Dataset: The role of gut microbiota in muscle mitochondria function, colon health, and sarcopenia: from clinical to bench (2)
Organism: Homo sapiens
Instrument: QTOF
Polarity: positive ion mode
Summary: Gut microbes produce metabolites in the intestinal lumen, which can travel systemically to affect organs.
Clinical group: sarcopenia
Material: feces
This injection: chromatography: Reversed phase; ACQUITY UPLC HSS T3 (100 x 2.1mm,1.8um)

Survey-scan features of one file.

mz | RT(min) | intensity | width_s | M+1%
303.111 | 6.22 | 2.1e3 | 5 | -
222.170 | 6.22 | 1.8e3 | 6 | -
302.175 | 6.26 | 1.1e3 | 3 | -
274.275 | 6.31 | 2.2e5 | 3 | 11
230.248 | 6.35 | 1.7e3 | 4 | -
318.301 | 6.36 | 6.7e4 | 3 | 13
416.352 | 6.39 | 1.0e3 | 4 | -
362.326 | 6.42 | 7.2e3 | 4 | 18
406.352 | 6.43 | 1.0e3 | 3 | -
589.300 | 6.50 | 9.6e2 | 3 | -
228.196 | 6.64 | 1.3e4 | 7 | 11
250.178 | 6.64 | 9.6e3 | 7 | 10
158.154 | 6.68 | 9.6e2 | 3 | -
443.242 | 6.79 | 9.9e2 | 3 | -
333.203 | 6.81 | 1.2e3 | 73 | -
185.115 | 6.85 | 3.9e3 | 76 | 9
292.235 | 6.86 | 5.1e4 | 4 | 13
291.229 | 6.89 | 2.0e3 | 4 | -
293.210 | 7.06 | 1.2e3 | 59 | -
189.091 | 7.09 | 1.4e3 | 4 | -
535.269 | 7.12 | 1.6e3 | 40 | -
351.214 | 7.12 | 1.1e3 | 68 | -
593.332 | 7.18 | 1.7e3 | 3 | 27
591.316 | 7.19 | 1.4e3 | 6 | 41
302.306 | 7.23 | 8.5e4 | 4 | 12
346.332 | 7.27 | 1.3e4 | 3 | 16
390.357 | 7.32 | 1.1e3 | 4 | 26
432.237 | 7.34 | 1.2e3 | 3 | -
415.212 | 7.35 | 8.6e3 | 3 | 21
437.193 | 7.35 | 3.2e3 | 3 | 22
453.167 | 7.35 | 1.2e3 | 3 | 28
286.144 | 7.42 | 1.5e3 | 3 | 20
509.271 | 7.45 | 5.9e3 | 2 | 22
504.316 | 7.45 | 1.1e3 | 3 | -
325.237 | 7.45 | 9.8e2 | 3 | -
291.193 | 7.49 | 1.2e3 | 24 | -
269.211 | 7.52 | 1.1e3 | 17 | -
300.290 | 7.55 | 1.0e3 | 3 | -
393.287 | 7.58 | 1.8e5 | 4 | 15
376.260 | 7.58 | 7.3e4 | 3 | 14
398.242 | 7.58 | 5.9e4 | 4 | 15
773.493 | 7.58 | 2.0e4 | 2 | 36
751.510 | 7.58 | 3.8e3 | 3 | 41
414.215 | 7.58 | 2.9e3 | 4 | -
421.317 | 7.58 | 1.6e3 | 3 | -
768.536 | 7.58 | 1.5e3 | 3 | 40
509.271 | 7.60 | 1.2e3 | 3 | -
426.261 | 7.64 | 1.0e3 | 2 | -
291.194 | 7.64 | 1.0e3 | 7 | -
391.284 | 7.65 | 1.5e3 | 3 | -
413.265 | 7.65 | 1.1e3 | 2 | -
269.211 | 7.66 | 1.1e3 | 7 | -
473.264 | 7.72 | 1.2e3 | 5 | 40
415.213 | 7.73 | 1.3e5 | 4 | 16
432.239 | 7.73 | 8.3e4 | 4 | 17
437.194 | 7.73 | 4.7e4 | 4 | 17
453.168 | 7.73 | 1.6e4 | 4 | 19
119.085 | 7.73 | 7.5e3 | 4 | 10
851.395 | 7.73 | 4.2e3 | 3 | 38
135.081 | 7.73 | 2.4e3 | 4 | -
91.055 | 7.73 | 1.6e3 | 4 | -
107.086 | 7.73 | 9.6e2 | 4 | -
281.138 | 7.73 | 3.1e3 | 4 | 15
460.269 | 7.73 | 2.1e3 | 5 | 27
446.253 | 7.73 | 1.2e3 | 6 | 35
104.993 | 7.87 | 1.1e3 | 123 | -
304.300 | 7.88 | 7.4e3 | 4 | 19
209.154 | 7.93 | 1.8e3 | 3 | -
415.211 | 7.95 | 6.8e3 | 4 | 19
437.193 | 7.96 | 4.8e3 | 4 | 20
440.277 | 7.99 | 2.6e3 | 3 | 24
281.247 | 8.00 | 1.2e3 | 28 | -
462.258 | 8.00 | 1.0e3 | 3 | -
415.211 | 8.10 | 4.2e3 | 4 | -
437.193 | 8.10 | 3.4e3 | 4 | 24
432.237 | 8.10 | 1.2e3 | 4 | -
440.277 | 8.15 | 3.2e3 | 3 | 16
462.258 | 8.16 | 1.1e3 | 3 | -
330.337 | 8.19 | 2.4e4 | 4 | 16
374.363 | 8.22 | 8.4e3 | 4 | 19
337.235 | 8.26 | 1.4e3 | 5 | 22
785.591 | 8.30 | 1.2e4 | 2 | 38
807.573 | 8.30 | 7.3e3 | 2 | 36
357.279 | 8.30 | 3.1e3 | 3 | 24
408.310 | 8.33 | 1.0e3 | 3 | -
537.303 | 8.35 | 9.5e3 | 3 | 23
553.276 | 8.35 | 1.9e3 | 3 | 26
420.341 | 8.36 | 8.9e3 | 3 | 33
875.694 | 8.37 | 5.7e3 | 2 | 82
438.351 | 8.37 | 4.3e3 | 4 | 44
419.334 | 8.37 | 3.5e3 | 4 | -
460.333 | 8.37 | 1.8e3 | 3 | 44
897.674 | 8.37 | 1.1e3 | 3 | 91
476.303 | 8.37 | 1.1e3 | 3 | -
520.339 | 8.37 | 9.9e2 | 3 | -
314.269 | 8.39 | 1.1e3 | 51 | -
297.242 | 8.41 | 1.7e3 | 78 | -
356.353 | 8.48 | 1.5e3 | 5 | 25
537.302 | 8.51 | 1.8e3 | 3 | -
180.978 | 8.59 | 1.5e3 | 47 | -
